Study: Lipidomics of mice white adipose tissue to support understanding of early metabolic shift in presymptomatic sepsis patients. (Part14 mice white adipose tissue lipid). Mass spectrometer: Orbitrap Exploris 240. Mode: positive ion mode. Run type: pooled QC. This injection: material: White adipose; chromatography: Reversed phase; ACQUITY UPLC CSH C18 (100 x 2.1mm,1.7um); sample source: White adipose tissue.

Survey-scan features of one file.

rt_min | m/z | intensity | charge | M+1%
8.03 | 519.139 | 5.5e6 | - | -
8.03 | 938.286 | 4.8e6 | - | -
8.03 | 654.125 | 4.5e6 | - | -
8.03 | 909.247 | 3.7e6 | - | -
8.03 | 223.064 | 3.4e6 | - | -
8.03 | 940.285 | 3.1e6 | - | -
8.03 | 878.283 | 2.7e6 | - | -
8.03 | 286.009 | 1.4e6 | - | -
8.04 | 231.071 | 4.7e6 | - | -
8.04 | 231.571 | 3.2e6 | - | -
8.04 | 341.018 | 2.9e6 | - | -
8.04 | 231.442 | 1.8e6 | - | -
8.04 | 373.098 | 1.7e6 | - | -
8.05 | 833.224 | 5.1e6 | - | -
8.05 | 360.029 | 4.7e6 | - | -
8.05 | 269.978 | 2.0e6 | - | -
8.06 | 655.123 | 3.5e6 | - | -
8.06 | 950.284 | 2.6e6 | - | -
8.06 | 415.037 | 1.9e6 | - | -
8.07 | 653.125 | 6.0e6 | - | -
8.07 | 702.211 | 4.4e6 | - | -
8.07 | 281.051 | 2.2e6 | - | -
8.08 | 834.224 | 5.2e6 | 1 | 81
8.08 | 906.314 | 2.0e6 | - | -
8.10 | 879.284 | 2.4e6 | - | -
8.11 | 775.595 | 1.4e6 | - | -
8.11 | 907.316 | 1.3e6 | - | -
8.11 | 893.299 | 1.2e6 | - | -
8.12 | 796.584 | 1.8e6 | 1 | 54
8.12 | 629.196 | 1.6e6 | - | -
8.14 | 744.260 | 2.4e6 | - | -
8.14 | 866.246 | 1.4e6 | - | -
8.14 | 922.310 | 9.2e5 | - | -
8.15 | 692.559 | 5.9e6 | 1 | 47
8.15 | 752.608 | 5.1e6 | - | -
8.15 | 885.259 | 2.2e6 | - | -
8.15 | 878.243 | 2.2e6 | - | -
8.15 | 745.261 | 1.8e6 | 1 | 68
8.15 | 718.529 | 1.7e6 | - | -
8.15 | 727.144 | 1.4e6 | - | -
8.16 | 745.152 | 5.2e6 | 1 | 70
8.16 | 670.152 | 8.3e5 | - | -
8.17 | 810.599 | 4.6e6 | 1 | 49
8.17 | 703.213 | 2.4e6 | - | -
8.17 | 879.243 | 2.3e6 | - | -
8.17 | 756.623 | 1.7e6 | - | -
8.17 | 670.241 | 7.1e5 | - | -
8.18 | 768.584 | 2.6e6 | 1 | 20
8.18 | 818.606 | 1.3e6 | - | -
8.19 | 808.585 | 8.2e6 | 1 | 55
8.19 | 867.246 | 1.4e6 | - | -
8.19 | 1000.272 | 7.4e5 | - | -
8.20 | 1170.133 | 8.3e5 | 1 | 42
8.21 | 761.202 | 2.2e6 | - | -
8.22 | 767.578 | 8.7e6 | - | -
8.22 | 989.215 | 1.1e6 | - | -
8.23 | 1220.200 | 4.1e6 | 1 | 100
8.23 | 1192.167 | 1.2e6 | 1 | 94
8.23 | 941.285 | 7.8e5 | 1 | 59
8.24 | 1164.137 | 6.9e6 | 1 | 106
8.24 | 986.221 | 1.9e6 | - | -
8.24 | 724.527 | 1.2e6 | 1 | 55
8.24 | 705.212 | 7.3e5 | - | -
8.24 | 1207.184 | 6.6e5 | - | -
8.25 | 1108.168 | 2.2e6 | 1 | 50
8.25 | 781.187 | 1.2e6 | - | -
8.25 | 722.273 | 9.4e5 | 1 | 58
8.25 | 783.187 | 9.4e5 | 1 | 39
8.25 | 758.222 | 6.3e5 | - | -
8.28 | 797.162 | 1.4e6 | 1 | 70
8.28 | 770.510 | 1.2e6 | 1 | 53
8.28 | 669.155 | 6.4e5 | - | -
8.29 | 1104.171 | 4.8e6 | 1 | 104
8.30 | 804.265 | 6.5e6 | - | -
8.30 | 805.265 | 5.4e6 | 1 | 79
8.30 | 987.219 | 1.7e6 | 1 | 91
8.30 | 1160.232 | 1.4e6 | 1 | 104
8.30 | 1132.201 | 1.0e6 | 1 | 93
8.30 | 832.296 | 9.8e5 | 1 | 59
8.30 | 782.188 | 9.1e5 | - | -
8.31 | 966.282 | 1.6e6 | 1 | 91
8.31 | 652.552 | 1.5e6 | 1 | 58
8.31 | 984.236 | 1.3e6 | 1 | 92
8.31 | 638.536 | 1.0e6 | 1 | 54
8.32 | 596.489 | 4.8e6 | 1 | 39
8.32 | 601.444 | 2.2e6 | 1 | 45
8.32 | 617.418 | 1.9e6 | 1 | 43
8.33 | 624.520 | 2.3e6 | 1 | 43
8.33 | 940.229 | 1.9e6 | 1 | 84
8.33 | 728.266 | 1.1e6 | 1 | 75
8.33 | 1134.198 | 7.4e5 | 1 | 67
8.33 | 1014.248 | 6.2e5 | 1 | 94
8.34 | 968.260 | 2.7e6 | 1 | 90
8.34 | 954.244 | 7.2e5 | - | -
8.34 | 972.257 | 6.8e5 | 1 | 52
8.36 | 804.226 | 1.4e6 | 1 | 75
8.36 | 916.200 | 7.3e5 | - | -
8.37 | 917.151 | 6.6e5 | - | -
8.38 | 955.244 | 6.7e5 | - | -
8.38 | 918.152 | 6.3e5 | - | -
8.40 | 864.230 | 1.1e6 | - | -
8.41 | 834.600 | 6.8e5 | - | -
8.42 | 606.509 | 8.0e6 | 1 | 39
8.42 | 611.465 | 3.8e6 | 1 | 39
8.42 | 836.197 | 2.8e6 | 1 | 82
8.42 | 656.525 | 1.1e6 | 1 | 43
8.42 | 661.481 | 6.3e5 | 1 | 44
8.43 | 627.439 | 2.8e6 | 1 | 45
8.43 | 634.541 | 1.2e6 | 1 | 39
8.43 | 865.231 | 8.6e5 | 1 | 83
8.43 | 648.557 | 6.6e5 | 1 | 48
8.44 | 718.575 | 4.0e6 | 1 | 45
8.45 | 796.584 | 3.1e6 | 1 | 53
8.45 | 792.591 | 1.7e6 | 1 | 55
8.45 | 794.605 | 1.1e6 | 1 | 46
8.45 | 764.520 | 6.3e5 | 1 | 56
8.46 | 702.211 | 2.1e6 | 1 | 72
8.46 | 814.559 | 7.6e5 | 1 | 50
8.47 | 1028.225 | 9.6e5 | 1 | 92
8.49 | 576.496 | 1.9e6 | 1 | 39
8.49 | 972.166 | 7.6e5 | 1 | 86
8.50 | 536.504 | 3.6e6 | 1 | 36
8.50 | 554.515 | 3.0e6 | 1 | 35
8.50 | 648.497 | 6.7e5 | 1 | 44
8.52 | 774.544 | 2.2e6 | 1 | 45
8.52 | 1045.205 | 1.9e6 | 1 | 103
8.52 | 1044.204 | 1.8e6 | - | -
8.52 | 627.604 | 6.4e5 | 1 | 38
8.53 | 1062.216 | 1.1e6 | 1 | 95
8.55 | 596.169 | 5.8e6 | 1 | 53
8.60 | 724.528 | 1.1e6 | 1 | 52
8.61 | 729.267 | 1.1e6 | - | -
8.65 | 768.590 | 6.1e6 | 1 | 51
8.65 | 742.575 | 2.0e6 | 1 | 49
8.65 | 978.081 | 7.6e5 | 1 | 76
8.66 | 982.185 | 5.8e6 | 1 | 90
8.66 | 716.523 | 1.7e6 | 1 | 41
8.66 | 975.083 | 1.5e6 | 1 | 88
8.66 | 1000.199 | 1.0e6 | - | -
8.68 | 1010.216 | 6.2e6 | 1 | 93
8.68 | 996.201 | 3.3e6 | 1 | 95
8.68 | 750.543 | 1.6e6 | 1 | 47
8.69 | 910.218 | 4.9e6 | 1 | 86
8.69 | 852.233 | 3.9e6 | 1 | 86
8.69 | 986.177 | 1.3e6 | - | -
8.69 | 889.233 | 8.9e5 | 1 | 88
8.69 | 817.192 | 6.9e5 | - | -
8.69 | 894.286 | 6.9e5 | - | -
8.70 | 875.182 | 3.4e6 | - | -
8.70 | 1074.287 | 3.4e6 | 1 | 105
8.70 | 876.183 | 3.0e6 | 1 | 83
8.70 | 1238.155 | 6.7e5 | 1 | 92
8.72 | 881.262 | 1.3e6 | - | -
8.72 | 938.247 | 1.2e6 | - | -
8.76 | 880.261 | 1.9e6 | - | -
8.76 | 728.266 | 1.6e6 | - | -
8.76 | 882.261 | 1.3e6 | - | -
8.76 | 939.248 | 1.3e6 | - | -
8.76 | 730.267 | 7.3e5 | 1 | 44
8.80 | 772.585 | 7.3e6 | 1 | 50
8.80 | 674.512 | 4.8e6 | 1 | 42
8.80 | 760.201 | 3.1e6 | 1 | 68
8.82 | 766.538 | 7.7e5 | 1 | 52
8.83 | 1148.306 | 1.9e6 | 1 | 99
8.83 | 743.174 | 8.5e5 | 1 | 61
8.86 | 794.606 | 3.3e6 | 1 | 50
8.87 | 703.214 | 1.6e6 | - | -
8.89 | 968.256 | 8.4e5 | 1 | 87
8.90 | 660.557 | 8.0e6 | 1 | 47
8.90 | 940.229 | 1.1e6 | 1 | 79
8.90 | 986.235 | 1.1e6 | - | -
8.91 | 674.572 | 3.1e6 | 1 | 54
8.91 | 615.498 | 1.7e6 | 1 | 47
8.91 | 914.197 | 1.2e6 | 1 | 52
8.91 | 1151.214 | 6.5e5 | 1 | 44
8.91 | 688.588 | 6.4e5 | 1 | 54
8.92 | 1251.972 | 1.4e6 | 1 | 85
8.92 | 984.238 | 1.1e6 | - | -
8.92 | 1240.156 | 7.2e5 | - | -
8.93 | 662.563 | 8.1e5 | - | -
8.94 | 1132.201 | 6.3e6 | 1 | 97
8.94 | 1146.217 | 2.5e6 | 1 | 106
8.94 | 746.510 | 1.7e6 | 1 | 51
8.94 | 1131.186 | 7.3e5 | - | -
8.95 | 656.525 | 1.1e6 | 1 | 43
8.95 | 1111.173 | 1.1e6 | - | -
8.95 | 798.599 | 9.6e5 | 1 | 53
8.95 | 1125.100 | 7.6e5 | 1 | 101
8.95 | 661.481 | 6.2e5 | 1 | 58
8.98 | 731.606 | 7.9e6 | 1 | 47
9.02 | 744.590 | 5.0e6 | 1 | 49
9.02 | 908.239 | 1.8e6 | - | -
9.02 | 733.613 | 9.6e5 | - | -
9.03 | 954.281 | 7.4e6 | 1 | 85
9.03 | 982.312 | 5.0e6 | 1 | 99
9.03 | 968.297 | 3.2e6 | 1 | 85
9.03 | 909.227 | 3.0e6 | - | -
9.03 | 801.162 | 2.7e6 | 1 | 73
9.03 | 1074.232 | 2.3e6 | - | -
9.03 | 956.154 | 7.8e5 | 1 | 69
9.04 | 714.250 | 7.6e6 | 1 | 67
9.04 | 886.342 | 2.2e6 | 1 | 77
9.04 | 947.179 | 1.6e6 | 1 | 81
9.04 | 932.199 | 1.6e6 | 1 | 90
9.04 | 931.202 | 1.5e6 | - | -
9.04 | 1086.251 | 1.3e6 | 1 | 85
9.04 | 954.154 | 1.1e6 | - | -
9.04 | 754.538 | 7.9e5 | 1 | 51
9.05 | 1074.289 | 1.8e6 | 1 | 96
9.07 | 910.222 | 4.0e6 | 1 | 83
9.07 | 552.535 | 6.7e5 | 1 | 47
9.08 | 479.446 | 1.7e6 | 1 | 34
9.08 | 461.436 | 7.2e5 | 1 | 36
9.08 | 538.519 | 6.4e5 | - | -
9.09 | 750.544 | 5.2e6 | 1 | 50
9.11 | 1072.234 | 3.1e6 | 1 | 98
9.11 | 1075.231 | 1.4e6 | 1 | 54
9.11 | 524.504 | 9.5e5 | 1 | 31
9.13 | 1100.267 | 3.2e6 | 1 | 95
9.13 | 756.551 | 1.8e6 | 1 | 44
9.13 | 804.225 | 7.1e5 | 1 | 76
9.14 | 772.527 | 6.5e5 | - | -
9.15 | 752.552 | 8.8e5 | - | -
9.17 | 655.212 | 9.2e5 | 1 | 62
9.18 | 792.592 | 7.9e5 | 1 | 50
9.20 | 632.525 | 2.1e6 | 1 | 43
9.20 | 637.481 | 1.2e6 | 1 | 41
9.20 | 653.454 | 7.4e5 | - | -
9.20 | 840.575 | 6.6e5 | 1 | 58
9.23 | 770.605 | 1.1e6 | 1 | 54
9.24 | 594.244 | 8.4e6 | 1 | 56
9.25 | 950.249 | 1.6e6 | 1 | 92
9.25 | 922.218 | 1.1e6 | 1 | 83
9.30 | 1133.202 | 1.5e6 | 1 | 97
9.30 | 1132.201 | 1.2e6 | - | -
9.30 | 1194.818 | 1.0e6 | 1 | 74
9.31 | 820.204 | 1.5e6 | 1 | 76
9.31 | 1215.747 | 6.9e5 | 1 | 78
9.32 | 561.449 | 6.9e5 | 1 | 30
9.35 | 730.574 | 1.5e6 | 1 | 41
9.35 | 654.211 | 1.4e6 | - | -
9.36 | 762.236 | 2.8e6 | 1 | 50
9.38 | 700.528 | 5.8e6 | - | -
9.38 | 399.770 | 1.1e6 | - | -
9.38 | 706.572 | 1.1e6 | - | -
9.39 | 760.239 | 4.8e6 | 1 | 70
9.39 | 813.551 | 1.2e6 | - | -
9.39 | 845.540 | 1.2e6 | - | -
9.39 | 944.539 | 9.5e5 | - | -
9.39 | 890.280 | 9.4e5 | - | -
9.39 | 916.548 | 8.5e5 | - | -
9.39 | 854.247 | 7.5e5 | - | -
9.40 | 834.219 | 8.6e6 | 1 | 83
9.41 | 799.545 | 3.6e6 | 1 | 36
9.41 | 701.531 | 2.8e6 | 1 | 30
9.41 | 757.621 | 1.9e6 | 1 | 44
9.41 | 783.067 | 1.6e6 | - | -
9.42 | 771.576 | 2.2e6 | 2 | 96
9.42 | 1109.169 | 2.2e6 | 1 | 57
9.42 | 1185.856 | 1.9e6 | 2 | 86
9.42 | 683.544 | 1.6e6 | - | -
9.42 | 986.234 | 1.4e6 | - | -
9.42 | 850.555 | 1.2e6 | - | -
9.42 | 1151.362 | 1.2e6 | 2 | 193
9.42 | 1159.348 | 1.1e6 | 2 | 121
9.42 | 1162.859 | 9.3e5 | 2 | 87
9.42 | 1223.827 | 8.8e5 | 1 | 100
9.42 | 1201.827 | 8.5e5 | - | -
9.42 | 920.562 | 7.2e5 | - | -
9.42 | 1193.342 | 7.1e5 | - | -
9.43 | 761.497 | 2.8e6 | - | -
9.43 | 1148.302 | 8.0e5 | 1 | 113
9.44 | 779.560 | 2.4e6 | 2 | 104
9.44 | 984.237 | 1.8e6 | - | -
9.44 | 1075.290 | 1.7e6 | - | -
9.44 | 203.081 | 1.5e6 | - | -
9.44 | 819.635 | 8.0e5 | - | -
9.45 | 1107.169 | 7.8e6 | 1 | 57
9.45 | 798.542 | 7.6e6 | - | -
9.45 | 892.214 | 5.7e6 | - | -
9.45 | 682.542 | 2.8e6 | - | -
9.45 | 844.536 | 2.2e6 | - | -
9.45 | 985.238 | 1.9e6 | - | -
9.45 | 1164.232 | 1.2e6 | - | -
9.45 | 814.053 | 1.2e6 | - | -
9.45 | 1185.350 | 1.1e6 | - | -
9.45 | 1224.330 | 9.7e5 | 2 | 90
9.45 | 851.558 | 9.6e5 | - | -
9.45 | 752.559 | 9.5e5 | - | -
9.45 | 1193.844 | 9.0e5 | - | -
9.45 | 687.497 | 7.5e5 | - | -
9.45 | 818.640 | 7.3e5 | - | -
9.45 | 727.546 | 7.1e5 | - | -
9.47 | 760.494 | 6.1e6 | - | -
9.47 | 760.467 | 2.6e6 | - | -
9.47 | 1074.287 | 1.5e6 | - | -
9.47 | 987.234 | 1.1e6 | - | -
9.47 | 730.539 | 9.7e5 | - | -
9.47 | 400.272 | 7.5e5 | - | -
9.47 | 840.528 | 6.9e5 | - | -
9.48 | 203.086 | 3.6e6 | - | -
9.48 | 1076.286 | 1.6e6 | - | -
9.48 | 285.010 | 1.1e6 | - | -
9.48 | 357.067 | 7.9e5 | - | -
9.48 | 449.435 | 7.1e5 | - | -
9.49 | 299.062 | 3.5e6 | - | -
9.49 | 912.527 | 1.0e6 | - | -
9.49 | 919.558 | 1.0e6 | - | -
9.49 | 805.160 | 1.0e6 | - | -
9.49 | 844.293 | 9.7e5 | - | -
9.49 | 798.596 | 6.7e5 | - | -
9.50 | 865.267 | 4.3e6 | 1 | 86
9.50 | 833.673 | 2.3e6 | 1 | 40
9.50 | 931.252 | 1.8e6 | - | -
9.50 | 986.309 | 1.6e6 | - | -
9.50 | 204.823 | 8.7e5 | - | -
9.51 | 891.211 | 6.1e6 | - | -
9.51 | 819.199 | 4.0e6 | 1 | 82
9.51 | 839.211 | 2.1e6 | - | -
9.51 | 840.210 | 2.0e6 | 1 | 75
9.51 | 429.089 | 1.5e6 | 1 | 34
9.51 | 204.573 | 1.4e6 | - | -
9.51 | 503.107 | 1.2e6 | - | -
9.51 | 1077.287 | 1.0e6 | - | -
9.51 | 281.051 | 1.0e6 | - | -
9.51 | 504.108 | 9.4e5 | - | -
9.51 | 227.450 | 9.4e5 | - | -
9.51 | 783.637 | 8.4e5 | - | -
9.51 | 205.072 | 8.1e5 | - | -
9.51 | 1062.215 | 7.8e5 | - | -
9.51 | 519.139 | 7.4e5 | - | -
9.51 | 1104.258 | 7.3e5 | - | -
9.51 | 865.320 | 7.1e5 | - | -
9.51 | 205.067 | 6.3e5 | - | -
9.52 | 741.195 | 8.0e6 | 1 | 68
9.52 | 982.311 | 7.5e6 | 1 | 91
9.52 | 819.178 | 5.2e6 | - | -
9.52 | 893.212 | 4.5e6 | - | -
9.52 | 359.028 | 2.6e6 | 1 | 27
9.52 | 909.232 | 1.7e6 | 1 | 90
9.52 | 908.240 | 1.4e6 | - | -
9.52 | 820.146 | 1.3e6 | - | -
9.52 | 268.979 | 1.3e6 | - | -
9.52 | 341.018 | 7.6e5 | - | -
9.52 | 738.541 | 6.2e5 | - | -
9.53 | 874.343 | 5.6e6 | 1 | 81
9.53 | 860.329 | 5.2e6 | 1 | 70
9.53 | 864.266 | 5.1e6 | - | -
9.53 | 801.161 | 4.8e6 | 1 | 79
9.53 | 820.175 | 4.4e6 | 1 | 49
9.53 | 968.294 | 3.3e6 | 1 | 83
9.53 | 355.070 | 3.0e6 | 1 | 33
9.53 | 300.062 | 1.4e6 | - | -
9.53 | 415.037 | 1.2e6 | - | -
9.53 | 628.494 | 1.1e6 | - | -
9.53 | 987.309 | 9.1e5 | - | -
9.53 | 901.183 | 9.1e5 | - | -
9.53 | 823.223 | 9.0e5 | - | -
9.53 | 1063.214 | 8.6e5 | 1 | 95
9.53 | 759.225 | 8.1e5 | - | -
9.53 | 204.567 | 7.1e5 | - | -
9.53 | 225.043 | 7.1e5 | - | -
9.54 | 933.203 | 1.5e6 | - | -
9.54 | 864.320 | 1.3e6 | - | -
9.54 | 859.306 | 1.3e6 | - | -
9.54 | 445.120 | 1.2e6 | 1 | 37
9.54 | 745.192 | 1.2e6 | - | -
9.54 | 758.222 | 9.9e5 | - | -
9.54 | 833.295 | 8.3e5 | - | -
9.54 | 805.255 | 7.7e5 | - | -
9.54 | 951.182 | 7.0e5 | - | -
9.55 | 954.282 | 6.1e6 | 1 | 91
9.55 | 845.292 | 1.5e6 | - | -
9.55 | 704.212 | 1.3e6 | - | -
9.55 | 1005.265 | 9.5e5 | - | -
9.55 | 966.231 | 9.2e5 | - | -
9.55 | 832.294 | 8.9e5 | - | -
9.55 | 729.124 | 7.5e5 | - | -
9.56 | 947.180 | 1.7e6 | 1 | 85
9.56 | 934.203 | 1.4e6 | - | -
9.56 | 615.181 | 1.2e6 | - | -
9.56 | 875.183 | 9.9e5 | - | -
9.56 | 919.115 | 6.6e5 | - | -
9.57 | 1000.268 | 6.5e6 | 1 | 101
9.57 | 931.197 | 2.1e6 | - | -
9.57 | 932.201 | 2.1e6 | - | -
9.57 | 983.245 | 8.0e5 | - | -
9.58 | 1056.331 | 1.2e6 | - | -
9.60 | 1046.203 | 6.2e6 | 1 | 67
9.60 | 1101.266 | 1.8e6 | - | -
9.61 | 936.305 | 3.2e6 | 1 | 75
9.61 | 1057.331 | 1.4e6 | 1 | 84
9.61 | 940.304 | 7.5e5 | - | -
9.61 | 632.525 | 7.5e5 | - | -
9.62 | 1072.233 | 9.9e5 | 1 | 93
9.62 | 1028.297 | 8.9e5 | 1 | 92
9.62 | 1075.229 | 6.4e5 | - | -
9.63 | 1028.173 | 2.6e6 | 1 | 88
9.63 | 1102.264 | 1.9e6 | 1 | 69
9.64 | 520.509 | 7.4e6 | 1 | 38
